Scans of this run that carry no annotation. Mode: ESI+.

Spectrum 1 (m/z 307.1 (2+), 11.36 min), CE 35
| m/z | rel. int. |
|---|---|
| 539.2 | 56 |
| 538.1 | 248 |
| 485.2 | 92 |
| 484.1 | 569 |
| 409.2 | 113 |
| 381.0 | 60 |
| 356.2 | 86 |
| 355.1 | 999 |
| 299.1 | 213 |
| 298.5 | 832 |
| 275.7 | 519 |
| 270.3 | 67 |
| 269.6 | 439 |
| 243.3 | 107 |
| 242.6 | 302 |
| 130.2 | 972 |

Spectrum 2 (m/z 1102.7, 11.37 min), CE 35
| m/z | rel. int. |
|---|---|
| 1084.7 | 522 |
| 1083.7 | 110 |
| 1044.5 | 255 |
| 1043.5 | 57 |
| 971.5 | 71 |
| 893.3 | 49 |
| 892.4 | 138 |
| 891.4 | 48 |
| 666.3 | 906 |
| 665.3 | 999 |
| 648.4 | 255 |
| 647.3 | 287 |
| 608.3 | 76 |
| 607.4 | 56 |
| 599.5 | 40 |
| 487.4 | 42 |
| 486.4 | 228 |
| 485.2 | 231 |
| 391.6 | 40 |
| 340.4 | 45 |
| 339.2 | 87 |

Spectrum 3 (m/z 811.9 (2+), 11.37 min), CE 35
| m/z | rel. int. |
|---|---|
| 1222.6 | 49 |
| 1166.5 | 50 |
| 1165.5 | 141 |
| 1164.5 | 65 |
| 1066.6 | 61 |
| 1065.5 | 41 |
| 793.7 | 75 |
| 788.6 | 168 |
| 738.0 | 62 |
| 737.0 | 999 |
| 728.2 | 45 |
| 722.8 | 88 |
| 681.1 | 120 |
| 680.3 | 354 |
| 666.3 | 80 |

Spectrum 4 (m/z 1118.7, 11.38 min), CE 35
| m/z | rel. int. |
|---|---|
| 1057.4 | 999 |
| 971.3 | 849 |

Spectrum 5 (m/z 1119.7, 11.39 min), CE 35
| m/z | rel. int. |
|---|---|
| 1101.5 | 999 |
| 1023.8 | 241 |

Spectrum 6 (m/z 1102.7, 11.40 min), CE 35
| m/z | rel. int. |
|---|---|
| 1084.6 | 395 |
| 1083.8 | 130 |
| 1074.6 | 42 |
| 1044.4 | 337 |
| 989.6 | 84 |
| 971.6 | 78 |
| 970.9 | 47 |
| 893.3 | 63 |
| 892.4 | 91 |
| 891.6 | 49 |
| 875.5 | 41 |
| 860.3 | 42 |
| 666.3 | 999 |
| 665.3 | 921 |
| 648.3 | 309 |
| 647.3 | 255 |
| 608.4 | 124 |
| 607.2 | 83 |
| 536.1 | 49 |
| 487.2 | 45 |
| 486.3 | 191 |
| 485.3 | 191 |
| 340.2 | 41 |
| 339.3 | 59 |

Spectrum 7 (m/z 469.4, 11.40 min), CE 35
| m/z | rel. int. |
|---|---|
| 450.9 | 177 |
| 440.1 | 260 |
| 432.3 | 999 |
| 427.8 | 906 |
| 425.6 | 687 |
| 424.8 | 179 |
| 423.1 | 254 |
| 417.8 | 602 |
| 415.6 | 525 |
| 392.0 | 375 |
| 388.1 | 549 |
| 352.8 | 556 |
| 348.7 | 406 |
| 340.1 | 216 |
| 314.9 | 240 |
| 298.3 | 198 |
| 282.9 | 115 |
| 251.1 | 261 |
| 200.4 | 422 |

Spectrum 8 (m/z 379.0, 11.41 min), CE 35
| m/z | rel. int. |
|---|---|
| 310.9 | 999 |
| 310.0 | 323 |

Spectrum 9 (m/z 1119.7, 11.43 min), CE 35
| m/z | rel. int. |
|---|---|
| 1091.6 | 400 |
| 1040.1 | 999 |

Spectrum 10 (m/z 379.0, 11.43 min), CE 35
| m/z | rel. int. |
|---|---|
| 311.0 | 999 |
| 310.0 | 343 |

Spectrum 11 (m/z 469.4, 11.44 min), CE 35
| m/z | rel. int. |
|---|---|
| 455.1 | 299 |
| 451.9 | 175 |
| 451.0 | 999 |
| 441.3 | 173 |
| 440.1 | 773 |
| 438.4 | 300 |
| 437.4 | 313 |
| 424.2 | 335 |
| 422.8 | 420 |
| 410.0 | 515 |
| 405.1 | 53 |
| 393.2 | 185 |
| 390.1 | 145 |
| 388.7 | 659 |
| 370.7 | 146 |
| 364.8 | 88 |
| 353.1 | 123 |
| 315.1 | 129 |
| 310.2 | 156 |
| 192.1 | 100 |

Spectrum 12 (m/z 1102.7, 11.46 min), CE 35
| m/z | rel. int. |
|---|---|
| 1084.5 | 243 |
| 1083.5 | 176 |
| 1044.4 | 100 |
| 1043.4 | 185 |
| 970.4 | 45 |
| 892.3 | 88 |
| 891.4 | 89 |
| 666.4 | 502 |
| 665.3 | 999 |
| 648.4 | 200 |
| 647.3 | 320 |
| 608.3 | 55 |
| 607.3 | 71 |
| 486.3 | 121 |
| 485.3 | 219 |
| 339.3 | 61 |
